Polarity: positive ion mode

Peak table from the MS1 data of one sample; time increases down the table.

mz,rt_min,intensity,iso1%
554.545,16.70,1.1e2,-
415.295,16.70,1.1e2,-
429.241,16.70,1.1e2,-
719.559,16.70,4.5e1,-
414.275,16.71,1.7e2,-
167.034,16.71,1.7e2,-
520.469,16.71,1.4e2,-
567.472,16.71,1.4e2,-
261.144,16.71,9.8e1,-
516.435,16.71,9.7e1,-
411.355,16.71,8.8e1,-
460.364,16.71,7.1e1,-
389.282,16.71,6.2e1,-
382.318,16.71,3.9e1,-
626.543,16.72,1.4e2,-
436.372,16.72,1.3e2,-
701.584,16.72,1.1e2,-
783.583,16.72,9.6e1,52
422.345,16.72,9.5e1,-
427.388,16.72,8.0e1,-
789.589,16.72,6.1e1,-
754.639,16.72,5.9e1,-
456.437,16.72,4.9e1,-
750.549,16.72,4.8e1,-
634.595,16.73,1.6e2,-
495.454,16.73,1.5e2,-
496.445,16.73,1.5e2,-
423.353,16.73,1.5e2,-
394.320,16.73,1.1e2,-
462.388,16.73,9.9e1,-
654.567,16.73,9.6e1,-
511.398,16.73,8.2e1,-
704.685,16.73,6.7e1,-
446.344,16.73,5.8e1,-
692.700,16.73,5.1e1,-
593.522,16.73,1.6e2,-
536.498,16.73,1.6e2,-
619.545,16.73,1.5e2,-
648.614,16.73,1.3e2,-
608.598,16.73,1.2e2,-
611.515,16.73,1.2e2,-
646.604,16.73,1.1e2,-
674.644,16.73,7.4e1,-
417.321,16.73,6.0e1,-
413.380,16.73,5.2e1,-
542.541,16.73,4.4e1,-
1007.835,16.73,3.6e1,-
597.494,16.74,1.4e2,-
618.582,16.74,1.4e2,-
546.476,16.74,1.3e2,-
669.563,16.74,9.7e1,-
703.555,16.74,9.3e1,-
408.350,16.74,6.4e1,-
426.392,16.74,6.3e1,-
369.317,16.74,6.2e1,-
772.621,16.74,6.0e1,-
993.831,16.74,3.7e1,-
515.422,16.75,1.7e2,-
555.458,16.75,1.6e2,-
607.544,16.75,1.6e2,-
627.524,16.75,1.3e2,-
684.581,16.75,1.3e2,-
532.463,16.75,1.2e2,-
685.576,16.75,1.1e2,-
697.589,16.75,1.0e2,-
469.427,16.75,1.0e2,-
671.561,16.75,1.0e2,-
712.606,16.75,8.4e1,-
419.339,16.75,8.3e1,-
739.617,16.75,5.9e1,-
925.277,16.75,5.0e1,-
618.563,16.76,1.8e2,-
659.543,16.76,1.5e2,-
639.529,16.76,1.3e2,-
697.575,16.76,9.4e1,-
751.518,16.76,5.8e1,-
510.393,16.76,5.5e1,-
368.301,16.76,5.5e1,-
766.648,16.76,4.5e1,-
548.493,16.77,1.6e2,-
568.474,16.77,1.5e2,-
655.557,16.77,1.2e2,-
511.481,16.77,1.0e2,-
1005.837,16.77,3.7e1,-
926.268,16.77,3.4e1,-
562.510,16.78,1.7e2,-
568.568,16.78,1.2e2,-
540.438,16.78,1.0e2,-
380.320,16.78,7.7e1,-
422.359,16.78,7.3e1,-
523.392,16.78,6.2e1,-
760.564,16.78,6.1e1,-
402.286,16.78,4.8e1,-
832.642,16.78,4.7e1,-
979.798,16.78,4.5e1,-
550.511,16.79,1.7e2,-
924.270,16.79,5.7e1,-
922.715,16.79,3.9e1,-
616.469,16.79,1.2e2,-
702.543,16.79,1.2e2,-
511.487,16.79,1.1e2,-
626.193,16.79,9.5e1,47
526.532,16.79,6.2e1,-
743.603,16.79,5.8e1,-
756.620,16.79,5.8e1,-
146.981,16.79,5.3e1,-
336.287,16.79,4.2e1,-
583.591,16.79,4.0e1,-
357.259,16.80,1.3e2,-
701.574,16.80,1.1e2,-
429.315,16.80,8.0e1,-
707.512,16.80,7.8e1,-
354.284,16.80,7.0e1,-
456.429,16.80,5.4e1,-
515.426,16.81,1.7e2,-
568.481,16.81,1.7e2,-
630.538,16.81,1.7e2,-
607.579,16.81,1.2e2,-
474.378,16.81,8.0e1,-
790.599,16.81,6.6e1,-
788.599,16.81,6.2e1,-
727.611,16.81,6.0e1,-
279.160,16.81,5.4e1,-
509.371,16.81,4.7e1,-
642.548,16.82,1.2e2,-
673.568,16.82,1.1e2,-
678.656,16.82,9.8e1,-
448.372,16.82,9.2e1,-
744.580,16.82,9.1e1,-
488.398,16.82,9.0e1,-
725.601,16.82,8.1e1,-
615.176,16.82,5.6e1,-
564.533,16.83,1.7e2,-
574.492,16.83,1.6e2,-
556.449,16.83,1.6e2,-
637.563,16.83,1.6e2,-
536.493,16.83,1.5e2,-
626.532,16.83,1.2e2,-
696.590,16.83,8.8e1,-
724.607,16.83,6.0e1,-
431.333,16.83,5.5e1,-
349.287,16.83,4.6e1,-
686.587,16.84,1.3e2,-
411.357,16.84,1.0e2,-
460.369,16.84,7.2e1,-
608.588,16.84,1.6e2,-
661.551,16.84,1.6e2,-
609.536,16.84,1.5e2,-
450.387,16.84,1.1e2,-
703.569,16.84,1.1e2,-
367.305,16.84,9.4e1,-
511.388,16.84,8.5e1,-
313.236,16.84,5.7e1,-
458.356,16.84,5.1e1,-
492.433,16.85,1.4e2,-
495.454,16.85,1.4e2,-
455.390,16.85,1.3e2,-
653.548,16.85,1.1e2,-
663.599,16.85,1.0e2,-
723.605,16.85,8.1e1,-
742.631,16.85,7.9e1,-
585.498,16.86,1.6e2,-
699.579,16.86,1.1e2,-
664.664,16.86,7.4e1,-
408.358,16.86,7.1e1,-
717.559,16.86,5.9e1,-
402.292,16.86,5.8e1,-
498.494,16.86,5.6e1,-
748.583,16.86,4.7e1,-
355.291,16.86,4.7e1,-
1025.860,16.86,3.9e1,-
602.534,16.87,1.8e2,-
633.545,16.87,1.6e2,-
646.581,16.87,1.6e2,-
651.566,16.87,1.5e2,-
560.487,16.87,1.5e2,-
657.538,16.87,1.5e2,-
439.389,16.87,1.4e2,-
698.587,16.87,1.1e2,-
713.587,16.87,9.3e1,-
495.355,16.87,8.9e1,-
654.545,16.87,8.1e1,-
798.654,16.87,5.5e1,-
385.289,16.87,4.3e1,-
965.781,16.87,4.3e1,-
773.588,16.87,4.1e1,-
627.521,16.88,1.6e2,-
635.557,16.88,1.5e2,-
640.541,16.88,1.4e2,-
647.562,16.88,1.4e2,-
476.400,16.88,1.0e2,-
403.297,16.88,1.0e2,-
712.602,16.88,9.7e1,-
417.309,16.88,8.4e1,-
533.358,16.88,6.9e1,-
382.325,16.88,5.1e1,-
434.355,16.88,5.1e1,-
706.713,16.88,4.4e1,-
650.607,16.89,1.6e2,-
643.530,16.89,1.3e2,-
102.087,16.89,1.1e2,-
687.579,16.89,1.1e2,-
540.530,16.89,1.0e2,-
497.462,16.89,1.0e2,-
366.315,16.89,9.8e1,-
405.313,16.89,9.2e1,-
711.595,16.89,8.5e1,-
726.610,16.89,8.0e1,-
500.405,16.89,8.0e1,-
704.570,16.89,7.8e1,-
498.485,16.89,7.6e1,-
427.384,16.89,6.4e1,-
751.533,16.89,5.5e1,-
775.604,16.89,5.0e1,-
832.625,16.89,4.9e1,-
781.649,16.89,4.7e1,-
584.510,16.90,1.7e2,-
534.477,16.90,1.5e2,-
393.315,16.90,1.5e2,-
480.423,16.90,1.5e2,-
641.527,16.90,1.4e2,-
506.444,16.90,1.4e2,-
392.287,16.90,1.1e2,-
714.589,16.90,1.0e2,-
712.615,16.90,9.0e1,-
397.336,16.90,7.3e1,-
313.239,16.90,4.7e1,-
581.562,16.90,1.1e2,-
511.398,16.90,9.6e1,-
460.361,16.90,7.4e1,-
723.587,16.90,6.8e1,-
354.285,16.90,6.3e1,-
935.735,16.90,5.4e1,-
922.733,16.90,5.1e1,-
481.435,16.91,1.7e2,-
700.584,16.91,1.6e2,72
698.595,16.91,1.4e2,-
478.415,16.91,1.2e2,-
415.300,16.91,1.1e2,-
497.467,16.91,1.0e2,-
457.353,16.91,9.2e1,-
727.604,16.91,8.2e1,-
967.809,16.91,4.6e1,-
492.427,16.92,1.2e2,-
511.483,16.92,9.3e1,-
744.581,16.92,8.4e1,-
756.611,16.92,5.4e1,-
784.645,16.92,4.7e1,-
635.566,16.93,1.6e2,-
559.479,16.93,1.5e2,-
639.540,16.93,1.5e2,-
518.440,16.93,1.4e2,-
425.374,16.93,1.3e2,-
392.297,16.93,9.7e1,-
851.246,16.93,8.2e1,-
852.253,16.93,7.7e1,-
710.595,16.93,7.7e1,-
995.843,16.93,4.9e1,-
435.363,16.94,1.4e2,-
539.431,16.94,1.2e2,-
717.578,16.94,7.9e1,-
383.322,16.94,4.7e1,-
1017.848,16.94,4.1e1,-
583.493,16.95,1.7e2,-
455.391,16.95,1.5e2,-
678.636,16.95,1.2e2,-
540.441,16.95,1.0e2,-
714.596,16.95,7.9e1,-
709.586,16.95,7.6e1,-
708.526,16.95,5.7e1,-
1023.849,16.95,3.8e1,-
602.521,16.95,1.7e2,-
534.482,16.95,1.5e2,-
441.367,16.95,1.5e2,-
671.558,16.95,1.2e2,-
689.579,16.95,1.2e2,-
497.382,16.95,1.1e2,-
716.558,16.95,7.4e1,-
680.683,16.95,6.5e1,-
620.603,16.96,1.3e2,-
653.557,16.96,1.3e2,-
217.104,16.96,6.6e1,-
512.506,16.96,6.6e1,-
567.462,16.97,1.5e2,-
516.425,16.97,1.1e2,-
407.332,16.97,7.7e1,-
745.584,16.97,6.9e1,-
550.174,16.97,6.4e1,-
427.394,16.97,6.0e1,-
456.434,16.97,4.6e1,-
709.598,16.98,8.3e1,-
486.393,16.98,6.8e1,-
752.496,16.99,1.4e2,-
815.520,16.99,7.7e1,-
832.616,16.99,6.6e1,-
541.434,17.00,1.6e2,-
760.446,17.00,1.5e2,48
702.541,17.00,1.3e2,-
848.588,17.00,1.1e2,-
663.377,17.00,9.7e1,-
1511.024,17.00,9.1e1,-
793.565,17.00,8.3e1,-
672.416,17.00,7.2e1,-
847.575,17.00,6.8e1,-
674.423,17.00,4.7e1,-
800.475,17.00,9.7e1,-
102.087,17.00,8.4e1,-
666.534,17.01,8.0e1,-
460.360,17.01,6.4e1,-
649.562,17.02,1.5e2,-
512.406,17.02,1.4e2,-
568.572,17.02,1.2e2,-
525.495,17.03,1.5e2,-
743.635,17.03,5.2e1,-
596.496,17.04,1.7e2,-
648.601,17.04,1.7e2,-
700.573,17.04,1.7e2,-
702.209,17.04,1.3e2,-
411.355,17.04,1.1e2,-
696.604,17.04,9.8e1,-
474.382,17.04,9.7e1,-
723.597,17.04,7.0e1,-
434.362,17.04,6.8e1,-
1007.854,17.04,5.2e1,-
714.601,17.05,1.1e2,-
746.563,17.05,9.9e1,-
403.302,17.05,9.1e1,-
457.344,17.05,8.4e1,-
546.479,17.06,1.6e2,-
655.547,17.06,1.6e2,-
544.459,17.06,1.4e2,-
490.410,17.06,1.4e2,-
435.360,17.06,1.4e2,-
396.335,17.06,1.4e2,-
712.601,17.06,1.2e2,-
713.600,17.06,9.6e1,-
352.309,17.06,7.3e1,-
1005.840,17.06,5.2e1,-
977.813,17.06,5.2e1,-
645.548,17.06,1.7e2,-
453.404,17.06,1.7e2,-
532.459,17.06,1.7e2,-
439.393,17.06,1.6e2,-
657.544,17.06,1.5e2,-
423.355,17.06,1.4e2,-
530.445,17.06,1.3e2,-
685.570,17.06,1.3e2,-
450.387,17.06,1.3e2,-
554.456,17.06,1.2e2,-
433.348,17.06,1.2e2,-
406.324,17.06,1.1e2,-
381.317,17.06,1.1e2,-
742.618,17.06,1.0e2,-
431.337,17.06,1.0e2,-
436.370,17.06,1.0e2,-
715.577,17.06,9.9e1,-
725.609,17.06,9.8e1,-
226.179,17.06,8.8e1,-
790.609,17.06,8.7e1,-
409.347,17.06,7.4e1,-
193.156,17.06,6.8e1,-
922.723,17.06,6.5e1,-
211.168,17.06,6.5e1,-
1043.878,17.06,5.1e1,-
643.535,17.07,1.8e2,-
496.449,17.07,1.7e2,-
546.474,17.07,1.7e2,-
635.570,17.07,1.6e2,-
610.514,17.07,1.5e2,-
701.583,17.07,1.4e2,-
703.562,17.07,1.3e2,-
516.424,17.07,1.3e2,-
502.415,17.07,1.3e2,-
699.579,17.07,1.2e2,-
488.398,17.07,1.2e2,-
954.617,17.07,9.0e1,-
460.365,17.07,9.0e1,-
250.176,17.07,7.0e1,-
422.365,17.07,6.9e1,-
434.356,17.07,5.8e1,-
975.808,17.07,5.3e1,-
1041.899,17.07,5.2e1,-
661.568,17.08,1.7e2,-
504.426,17.08,1.6e2,-
619.552,17.08,1.6e2,-
518.440,17.08,1.4e2,-
471.372,17.08,1.4e2,-
497.464,17.08,1.2e2,-
446.340,17.08,8.9e1,-
509.372,17.08,7.8e1,-
426.386,17.08,7.3e1,-
788.609,17.08,6.6e1,-
1023.863,17.08,6.1e1,-
983.840,17.08,6.1e1,-
1049.896,17.08,5.2e1,-
833.644,17.08,4.7e1,-
633.553,17.09,1.7e2,-
554.544,17.09,1.5e2,-
476.400,17.09,1.4e2,-
653.543,17.09,1.4e2,-
